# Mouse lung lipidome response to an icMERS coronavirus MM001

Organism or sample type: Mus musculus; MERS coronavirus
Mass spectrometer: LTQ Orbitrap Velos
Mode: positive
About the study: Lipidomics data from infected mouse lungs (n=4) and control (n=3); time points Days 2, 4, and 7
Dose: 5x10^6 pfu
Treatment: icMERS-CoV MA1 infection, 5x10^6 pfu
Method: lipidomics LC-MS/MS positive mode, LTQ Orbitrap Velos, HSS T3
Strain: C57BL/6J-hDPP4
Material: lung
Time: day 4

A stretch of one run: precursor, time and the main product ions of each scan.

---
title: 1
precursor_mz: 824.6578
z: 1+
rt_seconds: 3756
peak_mz: [184.051,641.714,683.721,764.052,764.749,765.739,766.740,806.784]
rel_int: [31.2,4.1,67.4,1.7,19.0,100.0,2.6,1.8]

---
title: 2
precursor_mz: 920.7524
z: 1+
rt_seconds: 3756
peak_mz: [489.557,491.467,493.530,505.526,529.551,575.641,587.633,589.614,603.636,605.709,613.594,615.674,629.640,631.638,735.792,745.730,755.806,785.918,786.905,835.909,851.890,867.974,869.291,869.919,885.936,887.013,902.931,903.863]
rel_int: [11.4,13.2,8.9,14.1,16.1,78.2,22.4,33.5,9.4,12.3,45.2,26.8,16.0,10.9,44.1,67.0,8.8,12.8,15.4,15.3,34.8,15.4,16.7,100.0,30.7,11.7,36.5,13.0]

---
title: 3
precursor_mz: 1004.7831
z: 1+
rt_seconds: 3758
peak_mz: [545.578,577.695,587.433,599.592,601.799,603.580,605.761,623.673,624.698,625.653,627.717,651.719,653.838,705.665,723.587,731.654,844.982,882.020,886.883,923.899,928.952,932.602,945.455,951.913,970.027,973.081,986.915,987.780]
rel_int: [10.1,8.0,10.1,9.6,8.7,72.9,8.0,9.0,15.2,16.6,7.8,7.6,6.7,8.4,31.1,7.5,7.2,6.8,11.9,9.8,12.3,6.8,10.0,12.5,35.5,9.7,100.0,17.6]

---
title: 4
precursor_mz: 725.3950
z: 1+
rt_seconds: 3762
peak_mz: [179.211,333.381,340.037,341.333,351.381,361.328,362.414,364.305,365.317,423.328,424.466,425.407,426.434,584.682,594.687,600.687,601.629,605.726,606.671,608.761,626.709,627.625,666.631,669.692,681.728,706.731,707.856,708.501]
rel_int: [1.6,26.3,27.1,2.0,100.0,22.7,8.6,72.8,24.5,8.3,2.9,7.4,5.0,2.1,13.0,2.1,2.4,11.7,15.7,15.1,3.7,24.6,9.6,1.5,2.7,14.4,42.5,47.2]

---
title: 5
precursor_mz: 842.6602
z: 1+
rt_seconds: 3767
peak_mz: [184.018,184.925,504.430,543.571,558.525,560.464,578.538,656.852,657.700,659.805,730.692,782.660,783.754,812.997,824.825,825.831,833.458]
rel_int: [100.0,2.9,1.0,1.1,1.0,1.1,1.3,1.1,16.2,1.2,4.6,1.2,4.1,1.8,7.6,1.4,2.2]

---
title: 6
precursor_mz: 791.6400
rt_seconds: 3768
peak_mz: [184.117,185.144,490.139,605.715,606.695,650.668,667.793,731.836,732.776,748.709,773.847,774.804]
rel_int: [100.0,20.5,1.8,1.8,28.6,11.1,2.1,1.4,1.2,3.9,7.3,2.0]

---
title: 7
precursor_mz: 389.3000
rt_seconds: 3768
peak_mz: [105.090,109.137,119.066,121.130,129.048,131.108,133.096,135.136,137.163,143.122,145.122,147.151,149.135,157.194,159.154,161.146,171.169,173.188,187.215,189.180,199.241,203.200,215.267,217.172,227.203,315.389,371.406,372.438]
rel_int: [58.4,57.1,42.9,93.1,30.2,67.2,71.8,100.0,22.4,23.2,47.8,50.0,54.3,25.5,45.1,43.0,57.1,36.8,29.2,42.0,39.1,73.1,37.6,56.8,23.4,93.2,92.7,39.8]

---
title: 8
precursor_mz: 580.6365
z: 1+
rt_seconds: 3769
peak_mz: [562.785,563.697]
rel_int: [97.6,100.0]

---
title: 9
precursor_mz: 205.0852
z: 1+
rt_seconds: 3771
peak_mz: [147.152,163.968,184.070,185.983,193.794]
rel_int: [42.6,100.0,44.7,44.8,39.8]

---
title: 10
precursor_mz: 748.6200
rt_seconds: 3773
peak_mz: [184.085,185.076,186.062,266.311,364.284,385.342,388.302,605.733,606.877,607.694,624.708,650.761,690.854,705.685,713.694,730.656,731.694]
rel_int: [100.0,3.5,1.0,1.5,54.8,21.3,3.1,2.1,1.9,17.1,1.8,9.1,1.5,2.0,1.6,15.8,4.2]

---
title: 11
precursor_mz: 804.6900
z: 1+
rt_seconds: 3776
peak_mz: [104.107,125.000,184.073,185.077,186.077,187.081,621.487]
rel_int: [1.0,3.3,100.0,29.1,20.4,2.3,1.5]

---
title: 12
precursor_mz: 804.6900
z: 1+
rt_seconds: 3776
peak_mz: [184.041,185.055,186.080,187.171,385.324,416.431,420.407,478.525,479.529,505.512,507.419,548.551,605.689,619.669,621.680,629.785,663.738,680.797,706.876,745.537,746.595,761.635,769.842,772.730,783.501,784.968,786.771,787.774]
rel_int: [100.0,38.0,27.3,4.2,10.3,2.2,37.2,1.3,1.1,2.6,2.3,1.4,3.7,5.7,3.6,1.7,4.5,3.0,1.0,21.5,2.1,11.4,1.5,1.2,1.1,1.9,48.6,7.5]

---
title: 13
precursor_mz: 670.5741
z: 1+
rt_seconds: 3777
peak_mz: [284.292,295.351,296.338,304.320,385.354,397.343,425.476,539.780,551.717,552.706,553.719,555.517,569.873,572.603,573.681,583.659,606.753,607.826,611.532,612.681,613.557,614.700,628.751,634.846,635.695,651.806,652.799,653.628]
rel_int: [4.0,2.9,4.0,2.0,16.1,2.0,1.9,3.9,2.8,1.9,11.2,2.0,2.7,4.5,5.5,6.0,4.3,7.7,1.8,3.9,2.8,9.4,2.3,7.5,3.2,5.3,100.0,26.6]

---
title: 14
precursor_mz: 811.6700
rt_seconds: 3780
peak_mz: [184.078,185.075,390.410,391.474,392.369,420.445,421.447,422.455,423.470,628.802,631.851,669.784,670.748,671.356,751.731,752.746,753.783,793.816,794.909]
rel_int: [100.0,6.0,1.9,1.6,1.4,3.6,6.7,6.6,2.2,3.5,1.3,2.6,35.9,2.2,4.3,83.8,2.5,21.0,1.1]

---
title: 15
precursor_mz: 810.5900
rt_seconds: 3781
peak_mz: [184.066,184.959,389.392,390.355,391.377,392.370,393.389,394.378,418.505,419.487,420.396,421.378,422.371,524.480,526.522,605.723,625.616,627.752,630.746,648.838,669.715,712.740,750.826,751.717,753.006,767.814,792.741,793.632]
rel_int: [90.2,1.9,8.5,11.0,7.2,3.6,5.6,2.2,2.0,2.0,26.1,48.7,25.4,1.9,1.4,2.2,1.7,6.7,5.3,2.3,100.0,1.5,5.8,87.5,1.5,1.6,22.7,3.5]

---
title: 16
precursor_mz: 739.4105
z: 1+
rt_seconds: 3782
peak_mz: [185.225,340.008,347.347,365.417,370.450,378.417,379.352,437.396,438.425,439.465,440.432,605.606,606.699,607.622,608.872,640.770,680.714,683.653,719.918,721.129,722.303,723.005]
rel_int: [1.1,19.2,24.8,100.0,14.1,3.8,1.1,7.3,6.1,6.6,8.8,7.3,22.3,1.1,24.2,1.3,1.0,1.6,1.6,9.2,59.7,3.0]

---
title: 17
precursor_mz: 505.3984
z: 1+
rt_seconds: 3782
peak_mz: [119.081,125.169,137.171,139.182,151.186,179.112,207.089,211.196,237.192,267.275,311.339,351.397,391.418,403.380,409.664,411.652,414.684,417.307,427.469,445.487,449.060,449.861,460.413,469.529,470.500,487.554,488.528,497.111]
rel_int: [2.2,2.8,6.4,3.6,3.3,5.5,1.7,2.6,1.9,2.2,1.9,3.5,4.0,3.4,1.7,2.4,2.0,5.4,6.6,4.9,5.5,3.4,5.5,16.3,3.8,100.0,17.7,8.8]

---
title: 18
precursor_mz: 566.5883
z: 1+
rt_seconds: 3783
peak_mz: [239.297,296.333,297.342,506.697,508.611,510.127,520.782,521.672,524.610,531.624,534.768,537.721,547.721,548.726,549.635]
rel_int: [20.5,5.7,2.2,3.6,3.8,1.9,2.3,2.8,2.5,2.2,1.9,3.0,10.3,100.0,80.1]

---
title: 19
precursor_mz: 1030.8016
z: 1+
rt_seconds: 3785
peak_mz: [401.494,403.388,404.368,419.302,420.415,429.430,430.432,431.291,447.346,448.367,603.732,605.723,623.651,624.660,625.692,649.649,650.754,651.773,789.762,790.831,968.120,970.914,971.990,977.921,995.256,995.947,1012.938,1014.046]
rel_int: [2.9,3.9,3.5,4.4,2.5,4.7,4.0,3.9,11.9,9.8,2.6,5.4,2.6,7.4,6.8,4.5,12.0,15.8,2.5,4.2,2.5,3.0,3.5,6.9,2.8,4.5,100.0,5.6]

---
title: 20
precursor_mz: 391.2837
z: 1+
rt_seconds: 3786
peak_mz: [113.119,148.990,166.995,260.213,261.129,279.179,293.333,299.337,317.368,373.377]
rel_int: [38.3,95.1,19.6,3.3,19.3,100.0,1.0,1.2,2.8,1.9]

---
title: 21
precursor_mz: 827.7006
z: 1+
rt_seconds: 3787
peak_mz: [184.080,185.088,545.635,571.609,577.685,685.766,686.777,767.769,768.691,769.828,797.564,798.244,798.928,809.784,810.734,818.416]
rel_int: [100.0,3.5,1.7,1.3,1.6,5.1,46.7,2.9,6.2,1.3,2.4,1.4,1.2,28.8,1.2,2.9]

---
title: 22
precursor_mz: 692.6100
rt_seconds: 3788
peak_mz: [315.286,341.370,342.358,343.390,389.379,390.376,391.393,551.511,566.497,577.611,656.792,657.722,674.039,674.913,675.717,676.606]
rel_int: [1.6,4.7,8.8,5.8,2.3,4.7,4.9,1.2,1.6,6.8,1.1,17.2,1.0,11.3,100.0,1.2]

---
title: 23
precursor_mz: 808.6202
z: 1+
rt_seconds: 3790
peak_mz: [184.024,389.353,392.330,417.412,420.356,625.673,667.632,749.575,790.721]
rel_int: [3.1,28.2,15.5,6.5,100.0,1.4,2.9,10.5,17.5]

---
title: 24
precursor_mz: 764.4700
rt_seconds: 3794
peak_mz: [125.000,146.982,149.045,151.041,184.073,185.077,186.077,221.084,223.080,283.048,284.048,285.044,299.061,300.063,301.059,302.059,303.056,357.069,358.065,359.063,361.027,362.027,363.024,417.034,418.037,419.031,623.504,640.599]
rel_int: [2.0,5.5,5.4,3.1,100.0,22.7,8.3,2.3,2.0,5.2,2.0,2.3,2.8,2.8,6.8,3.3,4.0,2.5,2.1,2.5,3.5,2.6,3.2,2.6,2.6,4.7,2.3,43.6]

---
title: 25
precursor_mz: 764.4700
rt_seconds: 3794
peak_mz: [184.042,185.074,186.086,281.059,282.058,283.097,284.106,285.078,322.030,323.193,389.481,408.480,431.259,432.193,433.156,434.240,435.129,465.538,505.211,506.213,507.195,508.251,509.180,623.596,640.716,745.938,746.937,747.552]
rel_int: [56.5,14.3,4.8,9.8,10.8,21.9,13.4,12.6,11.8,5.0,6.3,55.4,7.7,9.1,12.7,4.3,5.2,3.8,6.2,14.3,23.7,14.1,17.9,48.6,100.0,4.3,15.6,31.6]

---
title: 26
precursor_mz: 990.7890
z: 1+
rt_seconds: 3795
peak_mz: [282.332,339.402,489.541,517.570,571.522,577.729,579.722,603.743,604.957,605.681,630.642,655.570,657.767,671.658,673.822,681.553,709.689,849.803,903.000,921.950,930.798,938.000,939.939,955.935,957.129,958.902,972.926,973.902]
rel_int: [13.1,9.4,9.1,12.7,8.2,12.6,13.2,18.5,13.6,100.0,42.5,26.9,14.6,7.9,9.6,7.1,11.2,10.6,6.3,31.7,16.1,7.5,20.6,11.0,6.7,25.1,53.6,15.8]

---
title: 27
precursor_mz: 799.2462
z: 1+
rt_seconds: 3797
peak_mz: [184.187,264.162,266.264,431.913,543.558,547.598,571.617,577.456,604.653,615.920,617.804,618.824,625.929,636.113,657.890,658.885,671.485,685.861,711.041,739.526,740.148,755.898,756.730,772.122,780.950,781.878,783.055,790.863]
rel_int: [100.0,15.5,24.6,11.8,23.5,11.4,13.0,14.1,10.0,25.5,24.3,31.4,11.5,10.0,11.0,27.1,17.6,15.5,16.3,12.0,15.2,10.5,17.5,10.3,15.3,77.3,13.4,12.6]

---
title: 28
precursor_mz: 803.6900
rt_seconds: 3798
peak_mz: [184.053,185.042,186.085,662.669,726.773,743.738,760.779,785.805]
rel_int: [100.0,29.6,8.0,1.2,1.7,1.2,2.2,33.7]

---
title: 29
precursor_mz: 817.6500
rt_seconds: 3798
peak_mz: [184.053,185.025,186.149,632.764,686.484,719.791,757.660,758.803,759.819,782.305,799.834,800.886]
rel_int: [100.0,23.7,4.9,3.4,1.0,1.4,1.1,2.4,2.7,1.0,11.4,5.2]

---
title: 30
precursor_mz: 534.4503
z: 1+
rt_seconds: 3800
peak_mz: [268.332,296.368,311.373,436.469,447.430,461.351,475.771,476.530,478.566,484.705,488.500,489.540,490.530,498.398,499.598,506.717,516.556,517.498]
rel_int: [68.1,8.8,4.7,6.0,3.7,4.3,3.0,9.5,5.1,3.7,3.7,3.3,3.9,7.9,21.3,2.9,100.0,28.0]

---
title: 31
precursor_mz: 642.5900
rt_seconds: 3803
peak_mz: [262.329,340.383,341.402,342.391,343.388,383.403,397.474,495.718,512.076,523.643,524.891,525.795,537.683,555.709,579.769,582.603,583.510,584.699,586.762,600.716,606.821,607.755,608.722,612.802,623.909,624.817,625.695,626.468]
rel_int: [9.3,32.8,43.9,39.2,25.7,6.1,2.1,2.5,3.3,1.5,1.4,3.9,8.8,3.0,2.4,2.4,1.8,6.4,2.0,1.3,5.8,85.7,1.6,2.4,4.0,72.9,100.0,1.8]

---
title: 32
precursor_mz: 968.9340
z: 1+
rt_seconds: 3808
peak_mz: [313.329,522.788,551.646,575.621,576.700,577.679,597.867,599.708,601.643,603.779,615.709,627.770,669.697,743.735,783.849,822.799,850.801,881.852,900.023,908.722,910.962,915.977,917.956,933.916,937.091,950.344,951.014,951.952]
rel_int: [7.5,24.6,26.2,75.5,8.8,27.3,9.4,47.7,66.8,11.6,11.0,8.1,12.9,7.4,8.8,7.9,11.0,11.9,21.4,9.8,11.3,19.6,22.0,71.4,9.2,9.6,100.0,91.0]

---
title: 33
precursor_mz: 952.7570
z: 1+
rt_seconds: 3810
peak_mz: [337.286,531.525,551.609,575.620,599.611,601.716,603.634,613.640,615.719,621.617,623.615,631.698,635.673,637.641,655.592,661.559,670.718,777.726,817.923,889.919,899.831,901.879,917.126,917.889,918.877,933.971,934.918,935.937]
rel_int: [3.5,3.3,8.3,30.0,38.4,9.5,6.4,12.6,3.9,3.3,5.2,9.1,4.9,16.2,3.4,7.5,3.9,5.4,6.4,3.3,32.7,18.5,9.6,100.0,3.5,6.6,74.3,17.1]

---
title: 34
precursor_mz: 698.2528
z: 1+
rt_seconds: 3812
peak_mz: [147.065,149.045,167.055,207.032,209.011,221.084,225.043,227.022,239.095,281.051,285.010,295.103,299.062,311.294,312.298,313.113,313.300,341.019,355.070,359.028,369.122,415.038,566.624]
rel_int: [4.3,56.6,13.2,8.0,5.1,100.0,77.9,3.9,46.2,34.4,1.9,39.3,42.4,23.6,19.5,5.5,2.2,1.3,11.1,2.2,15.4,1.5,1.3]

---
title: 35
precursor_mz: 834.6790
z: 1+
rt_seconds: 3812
peak_mz: [184.073,185.077,361.274,834.678]
rel_int: [15.9,0.5,0.7,100.0]

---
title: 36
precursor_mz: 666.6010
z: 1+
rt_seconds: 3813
peak_mz: [311.341,312.161,313.318,339.341,341.346,356.429,367.358,393.379,422.425,542.667,551.615,608.642,609.540,610.602,631.069,631.704,632.617,648.765,649.722,650.608]
rel_int: [82.8,2.2,7.1,69.9,1.5,3.8,78.0,5.4,1.1,1.4,8.8,2.4,4.4,10.9,4.7,94.8,1.3,39.8,100.0,1.8]

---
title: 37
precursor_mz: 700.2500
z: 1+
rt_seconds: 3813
peak_mz: [147.066,149.045,150.044,151.041,167.055,207.032,221.084,222.084,223.080,225.042,226.043,227.039,239.094,240.095,241.091,281.051,282.051,283.048,295.103,296.104,297.100,299.062,300.062,301.059,355.068,369.121,370.124,371.119]
rel_int: [6.1,64.8,6.7,12.4,15.6,7.6,100.0,23.8,28.5,73.6,19.0,24.3,44.6,10.4,13.8,26.0,9.9,14.6,28.4,10.1,16.1,31.4,11.6,18.9,5.0,6.5,4.8,9.2]

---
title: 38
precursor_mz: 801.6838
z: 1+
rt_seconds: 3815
peak_mz: [184.084,185.053,661.725,759.735,784.923]
rel_int: [100.0,12.8,9.0,1.0,28.3]

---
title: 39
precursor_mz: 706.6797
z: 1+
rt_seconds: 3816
peak_mz: [184.069,263.332,319.391,379.392,407.395,409.412,410.465,453.386,454.370,465.524,573.584,579.460,580.499,581.526,591.652,601.635,602.699,630.776,648.713,671.724,687.788,688.787,689.694,690.520]
rel_int: [11.9,2.4,1.1,1.0,72.5,51.1,1.2,1.4,1.4,1.3,2.7,15.4,23.4,1.3,1.2,100.0,1.7,5.1,12.8,9.1,1.2,6.3,71.2,1.1]

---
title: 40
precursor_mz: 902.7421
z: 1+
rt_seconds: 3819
peak_mz: [184.078,531.713,549.703,573.680,575.739,587.603,603.656,605.724,611.729,613.624,620.711,629.685,631.652,646.750,761.741,767.868,785.840,814.887,842.823,843.797,849.934,852.010,867.077,867.921,868.820,884.339,885.025,885.953]
rel_int: [6.2,5.4,13.9,16.3,26.4,10.8,58.5,18.5,8.3,23.0,6.7,27.2,45.6,6.2,19.7,7.5,7.7,7.3,19.9,10.0,25.0,29.1,10.2,100.0,9.9,14.7,78.5,61.5]

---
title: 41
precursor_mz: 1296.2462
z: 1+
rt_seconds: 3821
peak_mz: [484.485,522.845,565.662,641.416,643.657,663.624,672.727,701.251,843.878,844.946,871.741,923.495,931.976,954.817,981.647,1030.654,1038.150,1047.921,1051.722,1208.245,1208.997,1222.085,1236.573,1251.336,1254.840,1264.159,1266.500,1278.243]
rel_int: [15.6,20.0,36.2,27.5,14.8,12.1,22.5,20.6,17.3,12.5,14.9,23.2,19.1,14.1,16.8,20.9,18.0,20.2,18.2,14.6,21.6,16.3,20.9,27.8,17.7,45.8,20.3,100.0]

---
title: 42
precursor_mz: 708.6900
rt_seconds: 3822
peak_mz: [184.047,407.486,408.364,409.345,410.389,411.387,451.464,575.625,581.691,582.558,589.583,601.609,602.630,603.611,604.337,607.637,632.693,633.324,649.717,650.684,652.612,663.490,664.160,673.122,673.759,689.906,690.858,691.811]
rel_int: [4.2,15.6,36.4,43.2,28.8,23.5,1.7,2.6,1.5,7.5,2.6,5.2,23.8,88.4,4.6,4.3,9.2,1.5,2.4,18.0,1.8,68.4,2.3,1.8,12.1,3.1,19.1,100.0]

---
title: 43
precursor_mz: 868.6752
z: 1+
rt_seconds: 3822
peak_mz: [184.056,185.075,208.034,507.492,586.586,588.555,604.476,606.475,613.672,614.674,683.746,770.819,773.709,781.963,808.689,809.730,810.865,832.896,833.876,850.097,850.871,851.824]
rel_int: [100.0,2.5,1.0,1.3,1.4,1.4,1.3,1.4,1.5,1.9,27.2,1.8,3.0,1.1,5.3,6.5,2.8,1.0,1.2,4.3,11.4,3.0]

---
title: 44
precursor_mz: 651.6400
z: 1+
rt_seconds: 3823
peak_mz: [184.095,185.226,339.290,367.448,368.424,395.410,507.670,571.277,575.571,577.774,591.675,592.691,593.706,594.625,595.591,603.856,604.784,605.856,606.740,609.876,615.844,616.708,619.728,623.764,631.825,632.883,633.778,634.736]
rel_int: [2.2,1.5,1.5,4.8,1.6,1.3,1.5,1.7,2.0,1.5,4.2,5.3,19.1,1.9,1.9,1.5,1.7,2.1,1.9,1.5,6.6,2.7,1.8,1.3,3.8,5.0,100.0,29.3]

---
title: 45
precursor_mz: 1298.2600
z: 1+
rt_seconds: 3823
peak_mz: [522.503,603.784,617.433,642.469,663.421,664.551,671.526,677.435,691.488,697.982,711.742,714.788,715.560,765.539,958.320,1016.995,1046.569,1078.159,1124.366,1137.499,1200.148,1207.984,1211.233,1224.237,1238.328,1267.201,1279.827,1280.957]
rel_int: [21.8,23.5,42.3,23.9,21.9,24.3,43.6,20.2,31.0,21.7,28.6,19.9,63.8,21.2,23.6,20.2,25.5,21.1,23.2,21.4,34.2,25.5,45.6,49.0,21.2,23.4,77.2,100.0]

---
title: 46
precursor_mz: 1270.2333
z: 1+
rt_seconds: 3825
peak_mz: [601.695,615.661,621.283,625.640,643.719,645.263,646.521,651.541,660.635,664.631,766.745,774.718,917.784,920.702,937.945,953.885,973.094,973.886,1016.147,1067.902,1152.291,1187.305,1210.334,1212.465,1238.306,1252.258,1253.171,1270.237]
rel_int: [8.0,10.0,9.7,7.3,8.7,13.0,7.7,9.8,11.8,6.8,7.1,6.4,9.1,7.1,6.4,10.2,6.6,6.8,7.2,6.5,6.5,7.0,8.0,11.9,12.4,49.4,15.1,100.0]

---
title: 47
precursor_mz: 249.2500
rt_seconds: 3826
peak_mz: [121.141,135.165,147.193,149.162,156.123,171.199,176.190,179.870,213.226,222.279,231.220,232.275]
rel_int: [4.9,7.6,10.9,23.5,9.8,7.8,2.6,17.5,9.0,3.8,100.0,24.9]

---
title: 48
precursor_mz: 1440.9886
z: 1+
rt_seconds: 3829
peak_mz: [488.254,518.160,701.983,732.633,772.234,797.767,815.641,817.643,980.296,992.215,1035.769,1047.974,1081.975,1176.545,1209.830,1245.370,1257.261,1297.322,1367.348,1380.408,1381.273,1382.304,1398.184,1405.953,1410.238,1423.417,1424.387,1427.926]
rel_int: [18.8,14.1,16.8,17.9,13.8,14.5,32.3,44.0,14.2,26.3,17.1,13.8,14.6,13.6,18.6,19.3,20.4,16.2,28.9,16.8,18.9,16.3,15.0,20.8,26.3,48.2,100.0,13.6]

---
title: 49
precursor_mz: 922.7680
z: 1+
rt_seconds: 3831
peak_mz: [467.499,491.491,493.522,505.512,531.527,577.702,579.681,587.618,589.637,603.639,605.624,613.670,615.654,631.676,649.640,747.760,787.853,788.870,804.909,837.866,853.897,869.920,871.131,871.923,887.914,888.939,904.953,905.923]
rel_int: [13.5,26.4,12.8,23.1,25.2,81.2,10.0,4.7,54.3,6.4,16.6,5.3,64.9,21.7,5.3,55.0,6.5,10.1,4.9,4.4,21.3,11.8,12.4,100.0,25.0,10.2,19.4,7.1]

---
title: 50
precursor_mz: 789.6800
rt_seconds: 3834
peak_mz: [184.067,185.055,186.163,604.759,648.740,770.984,771.808]
rel_int: [100.0,8.5,1.9,3.5,1.4,3.3,11.4]

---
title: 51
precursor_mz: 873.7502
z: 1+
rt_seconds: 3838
peak_mz: [184.058,561.697,576.634,590.614,591.668,599.610,600.613,616.608,617.673,619.901,635.540,687.742,688.787,689.742,733.658,775.542,813.645,814.753,815.856,828.866,831.877,837.882,841.935,854.957,855.997,856.949,864.468,865.326]
rel_int: [8.1,3.5,3.6,3.3,3.2,36.5,6.9,7.7,8.5,2.9,3.5,6.8,100.0,3.7,2.9,4.1,9.6,13.1,7.6,5.0,3.4,7.8,2.9,4.6,42.6,15.3,3.4,3.7]
